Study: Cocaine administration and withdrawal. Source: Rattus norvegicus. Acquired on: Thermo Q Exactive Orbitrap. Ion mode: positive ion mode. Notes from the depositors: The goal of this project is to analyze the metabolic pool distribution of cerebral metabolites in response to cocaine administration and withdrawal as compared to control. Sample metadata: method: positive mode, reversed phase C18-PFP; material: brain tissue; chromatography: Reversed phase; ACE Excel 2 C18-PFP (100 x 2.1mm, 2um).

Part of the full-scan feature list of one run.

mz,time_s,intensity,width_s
546.8,272,7.8e4,2
433.4,272,6.4e4,3
728.6,272,5.7e4,2
533.9,272,5.6e4,2
435.2,272,5.0e4,2
538.0,272,4.7e4,3
134.2,272,4.7e4,2
321.2,272,3.2e4,4
384.2,272,3.2e4,5
432.4,272,2.7e4,4
208.1,272,1.2e5,3
557.9,272,5.8e4,3
553.0,272,5.5e4,2
549.1,272,3.9e4,3
554.0,272,3.6e4,4
526.5,272,2.6e4,6
277.3,273,3.2e4,4
144.3,273,3.1e4,8
564.1,273,5.9e4,2
557.5,273,4.9e4,2
556.1,273,4.3e4,2
329.4,273,3.2e4,4
332.0,274,7.6e4,2
758.0,274,5.4e4,2
268.2,274,4.7e4,4
315.2,274,4.4e4,2
570.0,274,3.6e4,3
564.8,274,3.2e4,2
320.2,274,3.1e4,4
559.7,274,2.9e4,3
314.2,274,8.1e4,2
568.6,274,5.5e4,2
330.1,274,5.2e4,2
569.7,274,4.4e4,2
571.1,274,4.1e4,2
461.9,274,3.0e4,2
313.2,274,2.7e4,5
579.8,274,6.0e4,2
772.6,274,4.9e4,2
587.0,274,3.9e4,3
470.8,274,3.7e4,2
125.2,274,3.4e4,85
567.2,274,3.0e4,2
192.2,275,1.0e5,2
261.2,275,3.6e4,6
476.3,275,2.6e4,3
479.8,275,8.5e4,2
590.9,275,7.6e4,2
582.0,275,5.5e4,2
787.3,275,4.1e4,2
577.9,275,3.2e4,3
598.5,275,3.1e4,3
474.2,275,3.0e4,2
336.2,275,2.8e4,3
488.5,276,8.3e4,2
601.8,276,6.1e4,2
593.3,276,5.6e4,3
485.1,276,4.6e4,2
481.8,276,2.9e4,3
498.4,276,4.3e4,4
802.0,276,3.2e4,2
613.7,276,3.1e4,3
497.4,276,7.7e4,2
95.6,276,7.3e4,9
618.3,276,5.4e4,1
406.3,276,3.6e4,3
614.9,276,2.7e4,4
493.4,276,2.6e4,3
506.2,277,1.2e5,2
623.8,277,5.7e4,2
499.4,277,3.3e4,3
630.5,277,5.5e4,2
508.1,277,5.4e4,2
634.8,277,5.2e4,3
511.9,277,4.6e4,4
619.5,277,4.3e4,3
503.5,277,3.5e4,3
845.9,277,3.1e4,3
615.4,277,3.0e4,3
436.3,277,3.0e4,3
504.8,277,2.9e4,3
515.0,278,1.3e5,2
639.2,278,9.0e4,3
269.0,278,5.0e4,3
501.2,278,3.4e4,3
259.1,278,3.2e4,4
389.3,278,3.2e4,3
642.5,278,2.8e4,2
637.1,278,2.8e4,2
390.3,278,2.8e4,4
650.2,278,8.8e4,2
317.3,278,6.5e4,2
645.8,278,6.3e4,2
191.1,278,5.5e4,3
316.2,278,5.2e4,3
520.3,278,4.4e4,2
241.1,278,4.4e4,2
339.2,278,3.7e4,3
513.4,278,3.0e4,3
510.0,278,2.8e4,3
512.5,278,2.6e4,3
177.0,279,1.1e5,3
529.2,279,6.8e4,3
525.5,279,6.1e4,3
522.4,279,5.5e4,2
662.4,279,4.4e4,1
656.8,279,4.3e4,2
652.4,279,3.9e4,2
315.2,279,3.9e4,2
657.3,279,3.4e4,3
519.1,279,2.8e4,5
538.5,279,6.5e4,3
537.9,279,5.3e4,3
534.6,279,4.9e4,3
668.0,279,4.3e4,2
544.4,279,4.0e4,2
95.3,279,3.8e4,3
540.8,279,3.7e4,4
245.1,279,3.6e4,3
527.7,279,3.5e4,3
528.8,279,3.1e4,3
667.3,279,3.0e4,3
543.2,279,6.7e4,3
546.8,279,6.3e4,4
531.1,279,3.4e4,4
394.4,279,3.4e4,3
535.6,279,3.4e4,4
536.5,279,3.2e4,3
540.2,279,3.0e4,4
683.2,280,8.2e4,3
545.6,280,4.7e4,2
533.2,280,4.5e4,3
538.9,280,4.0e4,3
548.4,280,3.9e4,3
674.5,280,3.7e4,2
684.6,280,2.8e4,2
552.0,280,8.9e4,3
555.5,280,8.1e4,3
564.3,280,8.0e4,4
694.2,280,6.9e4,2
689.7,280,4.5e4,3
546.6,280,4.2e4,3
685.5,280,3.7e4,2
549.2,280,3.7e4,3
543.6,280,3.4e4,4
175.0,281,5.6e4,54
554.1,281,4.8e4,3
700.9,281,4.2e4,2
557.5,281,3.7e4,2
696.4,281,3.3e4,3
692.3,281,2.9e4,2
173.0,281,1.2e5,37
573.3,281,1.1e5,3
716.3,281,1.0e5,3
727.2,282,8.9e4,2
581.9,282,8.8e4,2
569.9,282,7.9e4,3
562.8,282,7.6e4,3
566.3,282,5.1e4,3
571.4,282,4.4e4,4
322.1,282,4.0e4,5
579.1,282,3.9e4,3
718.5,282,3.3e4,3
703.4,282,2.9e4,2
591.0,282,8.4e4,2
491.6,282,6.0e4,2
571.8,282,5.6e4,3
575.3,282,5.4e4,2
483.6,282,4.8e4,3
490.9,282,4.6e4,2
488.0,282,3.4e4,2
322.3,282,3.1e4,5
481.2,282,2.8e4,4
738.2,282,1.2e5,2
587.4,282,1.0e5,2
584.0,282,7.5e4,2
592.8,282,7.5e4,2
599.3,282,7.4e4,3
580.5,282,5.7e4,3
589.5,282,5.7e4,3
499.2,282,4.4e4,2
576.2,282,3.9e4,2
435.3,282,3.6e4,2
496.3,282,3.5e4,3
222.2,282,3.4e4,26
740.3,282,3.1e4,2
484.1,282,2.9e4,3
734.0,282,2.6e4,2
505.6,283,9.1e4,2
498.3,283,7.0e4,2
749.2,283,6.3e4,2
502.7,283,5.1e4,2
514.4,283,4.5e4,4
500.1,283,3.8e4,2
606.1,283,3.6e4,2
494.3,283,3.0e4,3
751.7,283,2.7e4,2
512.9,283,1.2e5,2
760.2,283,9.1e4,2
513.9,283,8.2e4,2
